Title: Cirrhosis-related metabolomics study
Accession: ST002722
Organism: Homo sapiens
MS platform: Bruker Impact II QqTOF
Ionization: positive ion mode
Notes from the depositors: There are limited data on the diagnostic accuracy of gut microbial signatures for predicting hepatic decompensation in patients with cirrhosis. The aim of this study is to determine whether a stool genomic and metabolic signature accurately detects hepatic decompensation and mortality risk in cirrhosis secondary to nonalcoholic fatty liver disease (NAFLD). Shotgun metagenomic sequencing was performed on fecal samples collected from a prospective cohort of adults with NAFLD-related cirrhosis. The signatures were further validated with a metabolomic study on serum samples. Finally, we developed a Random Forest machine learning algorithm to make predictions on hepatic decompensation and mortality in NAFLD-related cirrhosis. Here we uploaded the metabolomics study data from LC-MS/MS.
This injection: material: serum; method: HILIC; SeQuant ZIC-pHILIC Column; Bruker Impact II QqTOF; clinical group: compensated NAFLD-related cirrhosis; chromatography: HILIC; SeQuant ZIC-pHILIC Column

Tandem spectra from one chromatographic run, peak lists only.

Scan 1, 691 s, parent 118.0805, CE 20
peaks = [(118.0857, 999)]

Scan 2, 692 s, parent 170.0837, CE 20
peaks = [(83.0604, 275), (96.0683, 219), (97.0754, 130), (109.0761, 217), (124.0860, 999)]

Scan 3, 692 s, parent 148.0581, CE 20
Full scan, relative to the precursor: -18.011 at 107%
peaks = [(84.0446, 999)]

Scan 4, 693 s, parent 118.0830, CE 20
peaks = [(118.0860, 999)]

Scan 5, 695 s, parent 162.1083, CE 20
peaks = [(162.1103, 999)]

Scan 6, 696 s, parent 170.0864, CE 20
peaks = [(83.0608, 181), (96.0688, 199), (97.0757, 110), (109.0755, 248), (124.0864, 999), (125.0893, 112), (170.0903, 121)]

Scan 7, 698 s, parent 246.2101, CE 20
peaks = [(88.0760, 999)]

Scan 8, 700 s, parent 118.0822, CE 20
peaks = [(118.0855, 999)]

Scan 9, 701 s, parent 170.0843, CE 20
peaks = [(83.0602, 195), (96.0683, 224), (109.0752, 190), (124.0858, 999), (170.0880, 204)]

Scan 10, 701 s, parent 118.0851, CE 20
peaks = [(118.0855, 999)]

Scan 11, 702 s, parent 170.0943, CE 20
peaks = [(83.0616, 135), (96.0686, 293), (97.0755, 129), (109.0762, 189), (124.0861, 999), (170.0910, 207)]

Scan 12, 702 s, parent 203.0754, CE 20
peaks = [(85.0291, 999), (119.0200, 990)]

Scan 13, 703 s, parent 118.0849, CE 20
peaks = [(118.0856, 999)]

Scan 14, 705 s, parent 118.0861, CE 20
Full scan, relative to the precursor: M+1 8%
peaks = [(118.0859, 999)]

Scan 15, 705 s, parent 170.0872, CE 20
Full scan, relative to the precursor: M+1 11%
peaks = [(83.0610, 140), (96.0683, 260), (109.0765, 175), (124.0862, 999)]

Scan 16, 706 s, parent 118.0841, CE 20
peaks = [(118.0859, 999)]

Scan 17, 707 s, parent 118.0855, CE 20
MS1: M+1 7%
peaks = [(118.0851, 999)]

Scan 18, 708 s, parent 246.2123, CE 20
peaks = [(70.0655, 779), (88.0760, 999)]

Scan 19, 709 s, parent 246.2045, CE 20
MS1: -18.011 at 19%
peaks = [(88.0759, 303), (246.2057, 999)]

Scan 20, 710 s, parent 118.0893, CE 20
peaks = [(118.0854, 999)]

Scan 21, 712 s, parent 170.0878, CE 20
peaks = [(96.0688, 369), (109.0759, 211), (124.0861, 999), (170.0902, 248)]

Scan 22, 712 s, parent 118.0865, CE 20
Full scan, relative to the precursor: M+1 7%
peaks = [(118.0852, 999)]

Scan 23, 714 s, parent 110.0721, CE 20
peaks = [(82.0525, 999)]

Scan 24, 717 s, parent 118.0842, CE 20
peaks = [(118.0861, 999)]

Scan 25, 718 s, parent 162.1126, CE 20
peaks = [(162.1106, 999)]

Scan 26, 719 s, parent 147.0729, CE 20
peaks = [(84.0455, 999)]

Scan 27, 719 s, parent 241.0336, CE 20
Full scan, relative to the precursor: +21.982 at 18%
peaks = [(74.0063, 316), (74.0237, 803), (98.9754, 133), (120.0107, 999), (122.0262, 582), (151.9815, 804), (195.0229, 98), (241.0311, 227)]

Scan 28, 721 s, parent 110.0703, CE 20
peaks = [(82.0527, 999)]

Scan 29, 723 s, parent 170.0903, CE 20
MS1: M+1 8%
peaks = [(83.0602, 209), (96.0683, 693), (97.0767, 203), (109.0760, 295), (124.0862, 999), (126.1020, 145), (170.0898, 330)]

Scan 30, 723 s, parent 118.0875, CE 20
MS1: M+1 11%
peaks = [(118.0863, 999)]
